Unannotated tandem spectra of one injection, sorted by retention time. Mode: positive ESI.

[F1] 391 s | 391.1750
391.1741 (1000)
149.0236 (999)
373.1648 (390)
327.1589 (306)
345.1702 (237)
309.1480 (172)
355.1533 (154)
299.1643 (146)
281.1530 (139)
373.2094 (124)
355.1917 (121)
167.0341 (120)
285.1480 (119)
327.1959 (118)
171.1176 (102)
243.1381 (94)
283.1690 (94)
161.0961 (92)
309.1837 (88)
145.1014 (86)
183.1172 (84)
329.1737 (84)
223.1485 (82)
267.1379 (81)
225.1281 (79)
173.0963 (79)
95.0855 (78)
211.1484 (78)
257.1525 (78)
121.1011 (77)
159.1169 (75)
209.1327 (73)
285.1838 (73)
143.0858 (72)
133.1012 (71)
131.0857 (71)

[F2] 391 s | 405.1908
405.1903 (1000)
387.1809 (506)
341.1754 (373)
369.1701 (331)
359.1858 (330)
323.1640 (229)
341.1380 (198)
387.1361 (177)
313.1796 (168)
295.1689 (156)
313.1430 (142)
281.1538 (125)
327.1593 (124)
299.1644 (123)
197.1325 (122)
157.1011 (116)
239.1434 (115)
241.1228 (111)
109.0651 (111)
133.1015 (108)
119.0857 (107)
361.1622 (106)
267.1378 (106)
107.0855 (104)
269.1541 (103)
253.1225 (102)
211.1122 (99)
109.1012 (99)
359.1479 (97)
225.1278 (96)
209.1326 (95)
213.1281 (94)
271.1685 (94)
95.0856 (92)
159.1170 (92)
177.0911 (92)

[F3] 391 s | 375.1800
375.1801 (1000)
357.1700 (449)
329.1746 (241)
311.1638 (236)
339.1595 (196)
283.1686 (175)
269.1534 (147)
357.1321 (133)
315.1586 (126)
293.1535 (112)
157.1015 (111)
83.0857 (105)
169.1015 (98)
107.0857 (97)
227.1071 (96)
311.1273 (95)
265.1590 (95)
173.0962 (94)
329.1385 (93)
297.1477 (92)
223.1485 (92)
109.0649 (91)
185.1327 (90)
241.1227 (89)
215.1068 (89)
301.1429 (89)
213.1276 (88)
185.0964 (84)
283.1331 (81)
269.1182 (81)
357.2075 (80)
199.1118 (78)
241.1593 (78)
133.1014 (77)
255.1377 (77)
119.0854 (76)

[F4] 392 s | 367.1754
349.1652 (1000)
303.1588 (946)
331.1539 (848)
367.1764 (747)
257.1541 (663)
285.1482 (620)
321.1699 (577)
243.1382 (332)
275.1644 (315)
289.1435 (315)
133.1010 (303)
261.1471 (288)
119.0857 (285)
215.1087 (269)
307.1544 (268)
350.1671 (268)
173.1329 (258)
313.1427 (257)
331.1906 (254)
229.1219 (245)
259.1697 (244)
157.1013 (243)
159.1172 (243)
205.1218 (242)
173.0965 (239)
107.0857 (234)
95.0857 (227)
161.0964 (227)
145.1014 (226)
121.1013 (224)
267.1375 (223)
199.1481 (218)
349.2023 (218)
109.0649 (217)
135.0804 (214)
175.1120 (213)

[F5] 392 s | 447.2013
447.2080 (1000)
429.1901 (298)
383.1852 (206)
337.1797 (147)
411.1794 (144)
107.0857 (134)
355.1914 (128)
365.1750 (125)
119.0855 (122)
401.1975 (121)
161.0959 (115)
411.2197 (115)
133.1012 (114)
173.0960 (103)
241.1232 (103)
159.1169 (102)
145.1014 (101)
157.1013 (101)
81.0701 (100)
323.1640 (99)
255.1385 (99)
187.1119 (98)
95.0495 (98)
383.2236 (96)
341.1757 (93)
369.1670 (83)
309.1813 (79)
105.0700 (64)
109.1011 (61)
365.2130 (61)
121.1011 (60)
239.1070 (60)
185.1326 (60)
175.0751 (59)
339.1962 (59)
327.1591 (58)

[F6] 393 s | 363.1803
363.1801 (1000)
345.1706 (678)
299.1638 (525)
317.1749 (411)
327.1590 (383)
271.1693 (284)
257.1537 (240)
281.1534 (216)
303.1588 (204)
345.1327 (200)
253.1590 (185)
171.1168 (185)
299.1277 (182)
317.1377 (169)
107.0859 (155)
157.1015 (149)
285.1483 (147)
239.1435 (144)
229.1231 (142)
271.1338 (139)
185.1324 (137)
119.0854 (134)
145.1011 (132)
211.1119 (131)
183.1170 (131)
211.1483 (129)
173.0959 (129)
197.1331 (127)
215.1079 (126)
243.1387 (125)
201.1273 (115)
327.1216 (114)
227.1436 (114)
159.1167 (113)
81.0702 (111)
225.1636 (110)

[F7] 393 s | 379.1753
379.1748 (1000)
361.1652 (734)
315.1586 (634)
343.1547 (504)
333.1699 (413)
297.1482 (385)
269.1536 (369)
287.1642 (252)
273.1490 (211)
319.1548 (200)
343.1918 (198)
255.1383 (198)
157.1015 (189)
301.1428 (185)
271.1696 (184)
171.1171 (183)
109.0649 (183)
107.0856 (173)
185.1330 (173)
187.1114 (170)
325.1440 (167)
159.1173 (166)
361.2022 (165)
95.0855 (157)
227.1430 (154)
299.1645 (154)
123.0808 (148)
315.1960 (148)
145.1014 (146)
241.1228 (142)
133.1014 (141)
173.0965 (140)
241.1588 (137)
227.1072 (136)
119.0857 (131)
213.1277 (131)

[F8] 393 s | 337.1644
337.1642 (1000)
319.1540 (997)
273.1484 (869)
291.1591 (683)
301.1426 (611)
245.1540 (549)
231.1384 (423)
255.1383 (407)
227.1428 (396)
171.1168 (354)
185.1324 (354)
159.1170 (309)
259.1325 (300)
217.1226 (258)
145.1010 (252)
121.1013 (246)
203.1066 (240)
191.1065 (240)
301.1794 (239)
173.1326 (232)
107.0855 (226)
277.1437 (223)
213.1281 (219)
319.1904 (215)
187.1117 (206)
273.1839 (204)
247.1700 (203)
133.1015 (201)
173.0964 (200)
109.0650 (195)
199.1479 (194)
203.1447 (194)
105.0699 (193)
283.1324 (182)
189.0910 (179)
157.1012 (177)

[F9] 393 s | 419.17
419.1676 (1000)
401.1506 (213)
355.1913 (201)
401.2025 (197)
383.1868 (171)
373.1576 (147)
373.2066 (133)
337.1797 (130)
355.1534 (123)
295.1685 (107)
327.1590 (107)
309.1481 (106)
109.0650 (100)
119.0856 (99)
133.1013 (87)
121.1012 (86)
337.1433 (85)
383.1470 (82)
199.1120 (82)
175.1122 (81)
107.0857 (79)
151.0754 (79)
159.1171 (78)
157.1012 (75)
93.0699 (73)
309.1844 (71)
267.1379 (71)
357.1687 (71)
253.1219 (70)
95.0492 (69)
149.0961 (69)
327.1960 (68)
237.1284 (68)
185.1328 (68)
95.0856 (68)
223.1483 (67)

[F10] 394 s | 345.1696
345.1688 (1000)
327.1588 (288)
299.1638 (191)
281.1537 (141)
253.1598 (83)
271.1693 (81)
157.1010 (78)
327.1220 (77)
211.1482 (77)
327.1976 (73)
257.1537 (73)
225.1277 (71)
183.1170 (70)
199.1116 (69)
283.1678 (66)
119.0855 (65)
171.1169 (64)
239.1422 (62)
281.1164 (61)
215.1064 (61)
309.1468 (59)
285.1484 (58)
239.1069 (58)
299.1278 (58)
197.1327 (57)
135.0805 (55)
229.1219 (55)
225.1641 (52)
107.0854 (52)
159.0805 (51)
299.1996 (51)
93.0700 (50)
169.1009 (49)
317.1761 (49)
213.1278 (49)
185.1325 (48)

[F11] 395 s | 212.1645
212.1648 (1000)
166.1592 (685)
149.1327 (517)
83.0858 (282)
107.0857 (236)
81.0701 (204)
93.0701 (176)
121.1015 (154)
184.1699 (141)
95.0858 (78)
167.1430 (74)
88.9530 (70)
100.0757 (62)
194.1544 (58)
184.0755 (55)
159.1166 (50)
147.9896 (48)
135.1171 (47)
97.0648 (46)
123.1176 (41)
79.0546 (40)
86.0972 (40)
109.1016 (37)

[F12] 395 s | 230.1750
212.1647 (1000)
166.1590 (239)
149.1327 (229)
167.1435 (99)
83.0856 (92)
184.1697 (86)
81.0701 (70)
107.0856 (64)
93.0701 (62)
194.1542 (59)
95.0856 (34)
111.0806 (32)
207.0785 (30)
159.1165 (27)
86.0604 (25)
109.1014 (23)
97.0650 (21)

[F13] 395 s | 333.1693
333.1694 (1000)
315.1586 (488)
287.1639 (448)
269.1535 (317)
241.1588 (201)
297.1480 (187)
315.1212 (168)
227.1424 (167)
273.1483 (158)
185.1328 (154)
171.1170 (147)
287.1278 (147)
199.1114 (141)
145.1010 (140)
315.1957 (139)
157.1014 (134)
119.0857 (133)
183.1174 (128)
199.1479 (123)
173.1325 (121)
159.1172 (118)
245.1533 (113)
133.1015 (109)
213.1280 (106)
197.1325 (102)
223.1492 (102)
255.1383 (102)
107.0857 (100)
187.1118 (99)
135.0806 (98)
159.0806 (98)
203.1060 (97)
251.1432 (96)
209.1329 (95)
185.0964 (95)
241.1219 (94)

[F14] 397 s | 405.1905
405.1901 (1000)
387.1802 (487)
341.1750 (401)
369.1702 (319)
359.1862 (237)
323.1637 (202)
313.1797 (182)
295.1689 (177)
299.1641 (153)
171.1166 (152)
327.1588 (137)
197.1317 (134)
387.1404 (127)
253.1591 (124)
107.0856 (123)
351.1594 (122)
211.1122 (111)
119.0857 (111)
145.1014 (107)
239.1440 (98)
271.1689 (98)
159.1169 (97)
121.1010 (97)
281.1534 (97)
313.1434 (96)
325.1806 (95)
95.0855 (95)
149.0964 (95)
157.1014 (93)
297.1838 (92)
267.1378 (92)
345.1703 (91)
173.0961 (89)
243.1388 (89)
123.0805 (88)
215.1071 (88)

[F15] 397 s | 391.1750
149.0236 (1000)
391.1743 (919)
373.1625 (280)
327.1594 (241)
345.1697 (181)
355.1918 (146)
373.2092 (144)
355.1533 (137)
299.1642 (136)
327.1961 (130)
281.1531 (118)
309.1480 (117)
285.1479 (102)
171.1172 (97)
167.0341 (93)
331.1547 (93)
107.0859 (90)
119.0853 (86)
309.1848 (84)
267.1381 (78)
239.1433 (77)
123.0805 (73)
173.0966 (72)
313.1436 (70)
183.1172 (70)
95.0857 (70)
159.1174 (67)
283.1691 (66)
345.2084 (65)
83.0495 (63)
229.1228 (62)
197.1327 (62)
225.1284 (61)
271.1338 (61)
109.0651 (61)
253.1586 (60)

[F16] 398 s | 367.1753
367.1759 (1000)
349.1650 (879)
303.1593 (863)
331.1537 (750)
285.1482 (506)
321.1700 (492)
257.1538 (454)
243.1390 (341)
313.1431 (321)
123.0805 (297)
331.1906 (294)
275.1641 (285)
107.0856 (278)
119.0857 (273)
95.0856 (272)
187.1118 (269)
121.1013 (264)
307.1537 (257)
171.1172 (251)
159.1170 (250)
289.1437 (247)
133.1017 (245)
173.0961 (244)
173.1326 (233)
145.1012 (232)
157.1013 (232)
201.1275 (231)
109.1011 (226)
349.2028 (224)
215.1435 (221)
185.1330 (219)
163.0756 (213)
109.0649 (213)
229.1226 (210)
239.1439 (207)
165.0914 (203)

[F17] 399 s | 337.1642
319.1542 (1000)
337.1644 (949)
273.1487 (871)
291.1588 (736)
245.1539 (538)
301.1429 (517)
231.1379 (400)
159.1166 (341)
255.1379 (333)
119.0856 (305)
227.1434 (290)
185.1330 (283)
171.1172 (279)
145.1011 (266)
213.1275 (246)
259.1335 (246)
217.1230 (246)
133.1014 (241)
319.1911 (237)
301.1791 (232)
175.1120 (229)
107.0856 (220)
121.1014 (213)
173.0958 (211)
109.0650 (208)
277.1420 (200)
229.1591 (196)
189.1276 (195)
157.1012 (193)
247.1684 (190)
199.1483 (187)
203.1070 (185)
273.1850 (185)
187.1485 (183)
203.1436 (178)
189.0911 (176)

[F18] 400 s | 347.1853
347.1854 (1000)
329.1749 (886)
283.1690 (441)
311.1641 (434)
301.1795 (382)
329.1380 (316)
301.1428 (249)
283.1330 (211)
255.1385 (203)
145.1016 (190)
269.1534 (187)
241.1590 (185)
107.0856 (178)
187.1123 (171)
171.1170 (164)
119.0857 (163)
213.1276 (157)
195.1177 (154)
287.1635 (152)
197.1330 (152)
123.0806 (148)
159.1176 (148)
265.1584 (144)
201.1279 (144)
227.1082 (143)
185.1325 (142)
255.1729 (135)
243.1380 (133)
223.1477 (132)
185.0963 (131)
241.1234 (129)
133.1013 (128)
209.1336 (125)
105.0701 (124)
237.1284 (123)
227.1429 (119)

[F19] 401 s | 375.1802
375.1795 (1000)
357.1699 (332)
329.1748 (302)
311.1638 (240)
339.1594 (155)
283.1687 (143)
357.1317 (130)
269.1531 (124)
293.1529 (122)
357.2075 (118)
315.1573 (112)
171.1169 (106)
107.0856 (103)
297.1475 (99)
329.1369 (99)
255.1375 (94)
209.1330 (93)
119.0854 (92)
197.1325 (90)
213.1275 (89)
251.1431 (86)
311.1998 (85)
183.1170 (84)
173.0962 (80)
95.0855 (78)
339.1962 (75)
185.0965 (74)
241.1227 (73)
157.1014 (73)
185.1325 (72)
223.1484 (72)
187.1122 (71)
255.1737 (70)
133.1013 (67)
311.1280 (66)
145.1016 (66)

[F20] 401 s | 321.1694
321.1689 (1000)
303.1587 (725)
257.1536 (581)
275.1640 (448)
261.1483 (352)
285.1483 (345)
243.1380 (267)
159.1172 (248)
173.1326 (242)
229.1584 (236)
215.1440 (233)
119.0855 (224)
157.1010 (208)
133.1012 (198)
171.1172 (192)
303.1215 (185)
201.1279 (183)
233.1532 (178)
175.1114 (177)
145.1012 (172)
109.0649 (172)
187.1116 (166)
229.1228 (165)
187.1477 (161)
219.1023 (161)
147.1171 (156)
173.0957 (156)
161.0960 (150)
211.1478 (147)
203.1076 (147)
197.1328 (147)
105.0701 (144)
123.0805 (140)
257.1163 (139)
275.1276 (133)
205.1225 (132)

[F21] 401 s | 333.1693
333.1695 (1000)
287.1641 (827)
315.1590 (490)
269.1535 (311)
297.1480 (271)
241.1590 (228)
227.1437 (199)
315.1216 (178)
171.1168 (168)
157.1015 (163)
315.1955 (146)
273.1487 (138)
199.1115 (137)
119.0855 (136)
173.0959 (135)
259.1688 (126)
255.1381 (126)
213.1279 (125)
231.1387 (124)
297.1842 (123)
185.1325 (122)
203.1068 (119)
145.1013 (115)
173.1326 (113)
223.1489 (112)
159.1171 (112)
241.1219 (112)
183.1171 (111)
225.1643 (110)
185.0962 (108)
107.0856 (107)
199.1488 (107)
213.1638 (106)
227.1071 (104)
121.1012 (102)
251.1428 (102)

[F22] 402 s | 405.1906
405.1901 (1000)
387.1809 (471)
341.1747 (382)
369.1693 (242)
183.1171 (210)
359.1861 (196)
323.1642 (149)
295.1685 (145)
121.1016 (125)
387.1418 (115)
133.1011 (110)
345.1697 (109)
119.0856 (107)
359.1491 (106)
387.2197 (105)
313.1802 (104)
257.1537 (102)
281.1533 (99)
299.1630 (98)
107.0857 (97)
171.1172 (96)
145.1012 (95)
197.1328 (94)
213.1278 (93)
351.1586 (91)
175.1115 (89)
341.1375 (89)
173.0962 (89)
267.1374 (89)
177.0910 (87)
253.1217 (87)
327.1584 (86)
211.1122 (85)
95.0856 (83)
369.2074 (83)
131.0857 (82)

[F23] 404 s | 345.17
345.1690 (1000)
327.1590 (408)
299.1638 (225)
285.1488 (157)
281.1531 (128)
327.1968 (81)
253.1608 (75)
267.1378 (67)
211.1483 (66)
327.1223 (64)
225.1275 (63)
309.1476 (60)
197.1325 (58)
157.1016 (58)
239.1441 (54)
271.1686 (52)
107.0856 (51)
171.1169 (51)
201.0908 (51)
119.0858 (51)
299.1280 (50)
283.1682 (48)
145.1014 (45)
299.2000 (44)
169.1013 (43)
143.0861 (43)
105.0699 (42)
93.0699 (42)
109.1013 (41)
175.1121 (41)
133.1013 (41)
257.1537 (41)
109.0646 (40)
255.1745 (40)
271.1325 (38)
199.1117 (38)

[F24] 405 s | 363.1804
363.1799 (1000)
345.1702 (754)
299.1640 (476)
317.1750 (441)
327.1592 (380)
271.1697 (280)
257.1537 (211)
346.1718 (198)
281.1541 (183)
285.1490 (168)
317.1385 (154)
185.1330 (153)
211.1485 (150)
145.1015 (147)
171.1176 (146)
119.0858 (142)
159.1171 (139)
239.1434 (138)
345.1328 (138)
303.1582 (133)
229.1221 (132)
107.0853 (131)
243.1391 (129)
173.1316 (128)
253.1581 (126)
283.1689 (119)
121.1011 (117)
197.1332 (116)
105.0701 (115)
133.1015 (113)
225.1642 (112)
157.1015 (107)
215.1070 (104)
123.0806 (104)
271.1335 (103)
95.0857 (102)

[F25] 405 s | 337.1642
319.1540 (1000)
337.1652 (915)
273.1487 (730)
291.1592 (659)
245.1534 (495)
301.1431 (488)
255.1380 (406)
231.1383 (369)
217.1225 (311)
319.1909 (307)
227.1440 (305)
107.0854 (297)
185.1327 (282)
145.1012 (280)
301.1793 (259)
277.1436 (259)
273.1841 (244)
119.0858 (241)
133.1012 (241)
121.1017 (236)
175.1118 (233)
159.1175 (232)
173.0969 (231)
123.0804 (220)
203.1064 (216)
213.1280 (210)
173.1330 (205)
259.1322 (200)
157.1011 (199)
147.1170 (192)
171.1170 (192)
191.1062 (191)
199.1123 (187)
161.1324 (184)
95.0857 (183)
81.0702 (176)

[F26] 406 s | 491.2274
473.2172 (1000)
119.0856 (938)
455.2032 (870)
107.0854 (801)
109.0650 (787)
137.0963 (726)
163.0756 (721)
95.0857 (676)
161.0959 (656)
177.0912 (641)
133.1013 (635)
409.1982 (606)
175.1122 (444)
147.1172 (443)
447.3467 (429)
445.2244 (424)
381.2076 (418)
173.1325 (401)
105.0699 (397)
95.0489 (381)
251.1428 (380)
83.0492 (376)
147.0807 (368)
205.0859 (359)
151.0751 (356)
157.1015 (355)
149.0965 (355)
339.1586 (354)
241.1229 (353)
145.1014 (344)
109.1014 (338)
173.0959 (333)
215.1074 (325)
195.1170 (319)
199.1119 (317)
189.0916 (313)

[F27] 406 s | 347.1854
347.1854 (1000)
329.1747 (542)
283.1691 (438)
301.1794 (401)
311.1637 (310)
255.1743 (291)
183.1171 (164)
329.1378 (157)
199.1119 (155)
159.1169 (155)
301.1428 (138)
171.1171 (135)
283.1328 (133)
241.1590 (131)
201.1274 (125)
213.1275 (125)
185.1329 (118)
269.1539 (116)
241.1233 (109)
197.1320 (105)
237.1630 (101)
287.1636 (99)
255.1375 (98)
187.1117 (97)
239.1807 (97)
185.0964 (94)
107.0857 (91)
273.1844 (90)
173.1327 (89)
265.1586 (88)
119.0855 (85)
285.1839 (82)
157.1013 (81)
227.1076 (78)
245.1177 (74)
227.1431 (74)

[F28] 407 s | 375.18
375.1793 (1000)
357.1707 (320)
311.1639 (213)
339.1595 (192)
329.1747 (188)
269.1531 (120)
283.1686 (116)
357.1321 (102)
173.0961 (90)
329.1372 (90)
209.1329 (87)
157.1015 (83)
357.2060 (81)
315.1592 (79)
171.1170 (79)
159.1174 (77)
109.0650 (76)
199.1120 (76)
265.1588 (75)
93.0700 (75)
241.1586 (74)
133.1014 (73)
339.1972 (70)
183.1174 (70)
195.1180 (68)
225.1279 (65)
255.1384 (65)
227.1434 (65)
131.0860 (64)
109.1014 (63)
313.1781 (62)
123.0805 (62)
185.1325 (62)
169.1015 (61)
107.0857 (61)
357.2616 (60)

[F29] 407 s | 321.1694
321.1697 (1000)
303.1586 (770)
275.1642 (745)
257.1538 (621)
285.1483 (403)
229.1591 (321)
215.1429 (264)
261.1484 (263)
173.0962 (256)
173.1327 (252)
243.1383 (249)
201.1279 (219)
187.1124 (213)
121.1013 (211)
233.1546 (207)
303.1217 (206)
145.1013 (205)
159.1169 (196)
247.1691 (195)
107.0853 (190)
157.1015 (181)
171.1171 (179)
119.0857 (179)
211.1485 (178)
229.1242 (177)
303.1947 (167)
187.1488 (160)
147.1170 (159)
149.0964 (156)
95.0856 (155)
189.1273 (155)
175.1118 (153)
133.1011 (152)
177.0914 (151)
275.1293 (149)
199.1118 (147)

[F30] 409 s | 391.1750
149.0235 (1000)
391.1735 (799)
373.1635 (223)
327.1588 (194)
373.2026 (178)
345.1689 (159)
355.1543 (151)
327.1954 (140)
167.0339 (136)
355.1909 (123)
281.1537 (108)
299.1635 (99)
309.1482 (97)
145.1011 (94)
285.1482 (93)
157.1014 (88)
267.1379 (87)
271.1691 (73)
121.1014 (71)
239.1427 (70)
171.1169 (70)
345.2071 (70)
329.1734 (70)
95.0856 (69)
173.0961 (69)
107.0857 (69)
243.1379 (66)
309.1844 (64)
183.1170 (64)
159.1171 (63)
201.0908 (63)
119.0855 (62)
199.1116 (61)
133.1013 (60)
143.0858 (59)
135.0805 (58)

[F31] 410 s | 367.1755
349.1650 (1000)
303.1589 (754)
321.1700 (621)
331.1542 (587)
285.1483 (491)
367.1790 (448)
257.1549 (406)
229.1225 (331)
289.1434 (329)
313.1422 (319)
331.1907 (312)
275.1640 (308)
187.1120 (299)
157.1014 (297)
171.1173 (288)
259.1694 (282)
285.1839 (281)
159.1168 (277)
123.0804 (272)
145.1014 (266)
350.1672 (265)
201.1274 (265)
307.1548 (255)
107.0856 (253)
261.1487 (249)
349.2021 (247)
133.1010 (241)
109.1013 (239)
271.1324 (233)
173.1331 (231)
215.1432 (229)
203.1073 (226)
173.0965 (221)
119.0857 (215)
121.1014 (213)
161.0960 (211)

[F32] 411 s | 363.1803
363.1796 (1000)
345.1700 (677)
299.1637 (535)
317.1748 (416)
327.1593 (342)
271.1689 (280)
257.1534 (269)
281.1535 (198)
171.1169 (185)
253.1588 (184)
285.1487 (176)
303.1592 (169)
239.1435 (150)
229.1220 (147)
317.1386 (146)
157.1013 (142)
187.1124 (141)
185.1316 (140)
145.1012 (136)
107.0857 (131)
197.1334 (130)
183.1165 (127)
345.1330 (123)
243.1378 (122)
119.0858 (120)
133.1012 (118)
121.1012 (114)
173.0963 (112)
93.0699 (111)
211.1120 (110)
109.0650 (106)
211.1482 (104)
199.1123 (101)
209.1325 (100)
215.1074 (99)
159.1169 (97)

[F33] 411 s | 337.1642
337.1643 (1000)
319.1540 (925)
273.1486 (755)
291.1592 (563)
301.1429 (492)
245.1537 (425)
259.1331 (329)
231.1382 (316)
319.1907 (312)
227.1436 (300)
273.1848 (265)
159.1171 (249)
255.1378 (245)
301.1792 (243)
133.1011 (218)
217.1232 (215)
173.0965 (214)
145.1013 (213)
257.1530 (211)
119.0858 (210)
277.1439 (209)
107.0855 (208)
185.1327 (195)
171.1164 (192)
121.1014 (179)
123.0806 (179)
177.0913 (177)
191.1069 (173)
203.1435 (173)
109.1013 (171)
229.1592 (170)
187.1482 (168)
173.1328 (168)
203.1064 (167)
147.1171 (166)
95.0856 (163)

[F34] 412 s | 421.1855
421.1838 (1000)
403.1722 (473)
357.1682 (361)
385.1596 (333)
339.1598 (330)
375.1808 (288)
385.2072 (253)
357.2036 (250)
95.0854 (232)
311.1644 (194)
403.2157 (192)
119.0858 (191)
315.1588 (189)
283.1694 (188)
339.1973 (183)
223.1486 (179)
157.1015 (175)
133.1012 (167)
135.0807 (159)
121.1016 (159)
187.1120 (157)
329.1755 (156)
107.0856 (156)
251.1422 (155)
215.1074 (155)
171.1173 (154)
161.0965 (147)
105.0703 (145)
237.1275 (144)
313.1789 (143)
229.1230 (142)
81.0702 (141)
367.1909 (141)
213.1277 (140)
297.1472 (138)
95.0494 (137)

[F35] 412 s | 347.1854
347.1852 (1000)
329.1749 (527)
283.1689 (514)
301.1794 (386)
311.1637 (268)
255.1743 (211)
329.1378 (191)
301.1430 (187)
287.1637 (157)
241.1587 (157)
119.0856 (143)
283.1334 (135)
255.1384 (134)
269.1544 (133)
183.1173 (122)
187.1121 (118)
227.1436 (116)
107.0857 (114)
171.1164 (112)
157.1008 (109)
223.1487 (108)
241.1229 (105)
265.1589 (104)
197.1326 (104)
121.1012 (103)
159.1170 (101)
229.1222 (91)
175.1120 (89)
185.0962 (89)
199.1483 (87)
145.1012 (85)
199.1117 (85)
177.0909 (80)
185.1325 (79)
257.1539 (78)
169.1016 (78)

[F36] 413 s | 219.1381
177.0912 (1000)
219.1383 (606)
164.0835 (248)
163.0756 (163)
191.1068 (81)
121.0649 (42)
149.0963 (41)
149.0599 (40)
135.0442 (37)
135.0804 (27)

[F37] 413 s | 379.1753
379.1739 (1000)
361.1642 (680)
315.1587 (610)
333.1700 (476)
297.1478 (346)
343.1547 (344)
269.1537 (311)
287.1641 (244)
315.1959 (209)
343.1907 (207)
299.1640 (184)
255.1387 (183)
361.2026 (183)
133.1015 (169)
273.1483 (169)
145.1014 (167)
119.0856 (164)
107.0858 (160)
319.1546 (158)
185.1326 (158)
227.1435 (152)
301.1436 (151)
187.1121 (147)
157.1013 (144)
215.1072 (139)
173.1327 (139)
123.0805 (137)
203.1059 (135)
245.1535 (134)
159.0807 (133)
159.1170 (131)
183.1173 (130)
271.1693 (130)
105.0701 (130)
297.1841 (128)
199.1120 (127)

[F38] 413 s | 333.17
333.1692 (1000)
315.1588 (533)
287.1640 (452)
269.1534 (420)
241.1589 (239)
315.1228 (197)
297.1478 (186)
273.1487 (172)
107.0857 (170)
171.1173 (167)
159.1174 (167)
213.1274 (164)
119.0857 (162)
157.1014 (158)
227.1434 (151)
315.1959 (145)
241.1225 (139)
223.1487 (138)
135.0806 (135)
145.1013 (135)
245.1537 (133)
133.1014 (132)
121.1014 (132)
185.1324 (130)
259.1690 (130)
287.1278 (130)
187.1118 (126)
105.0700 (118)
173.0965 (117)
251.1435 (116)
81.0701 (114)
243.1747 (114)
109.0650 (112)
169.1012 (112)
143.0856 (112)
201.1277 (111)

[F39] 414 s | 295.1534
231.1383 (1000)
277.1432 (714)
121.1013 (690)
259.1329 (679)
249.1487 (439)
189.1276 (400)
191.1068 (399)
295.1541 (368)
111.0442 (344)
207.1386 (320)
161.1329 (292)
173.0963 (288)
97.0285 (269)
213.1274 (267)
175.1125 (252)
217.1227 (242)
203.1432 (235)
145.1013 (229)
157.0499 (207)
119.0858 (195)
163.1120 (180)
133.1015 (179)
129.0546 (164)
185.1325 (156)
241.1221 (155)
107.0854 (149)
149.0964 (146)
181.1231 (143)
235.1316 (141)
159.1177 (140)
171.1169 (132)
187.1482 (117)
199.1121 (117)
109.1014 (115)
161.0961 (113)
105.0699 (109)

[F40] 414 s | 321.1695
321.1693 (1000)
257.1537 (692)
303.1587 (688)
275.1642 (597)
285.1488 (381)
243.1382 (251)
173.1328 (246)
215.1429 (246)
229.1593 (243)
173.0962 (237)
133.1015 (227)
159.1176 (217)
197.1324 (205)
171.1167 (202)
187.1123 (196)
107.0854 (191)
145.1012 (191)
187.1486 (191)
119.0858 (181)
211.1481 (180)
239.1431 (180)
215.1073 (174)
261.1472 (173)
247.1695 (159)
303.1948 (158)
121.1012 (157)
275.1286 (151)
105.0700 (148)
201.1278 (146)
177.0914 (146)
157.1016 (145)
147.1170 (143)
131.0858 (140)
161.0963 (140)
151.0758 (139)
135.0806 (138)

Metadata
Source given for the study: environmental samples
MS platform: Q Exactive
Material: seawater dissolved organic matter
Latitude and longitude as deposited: 34.85 N, 121.46 W
Extract: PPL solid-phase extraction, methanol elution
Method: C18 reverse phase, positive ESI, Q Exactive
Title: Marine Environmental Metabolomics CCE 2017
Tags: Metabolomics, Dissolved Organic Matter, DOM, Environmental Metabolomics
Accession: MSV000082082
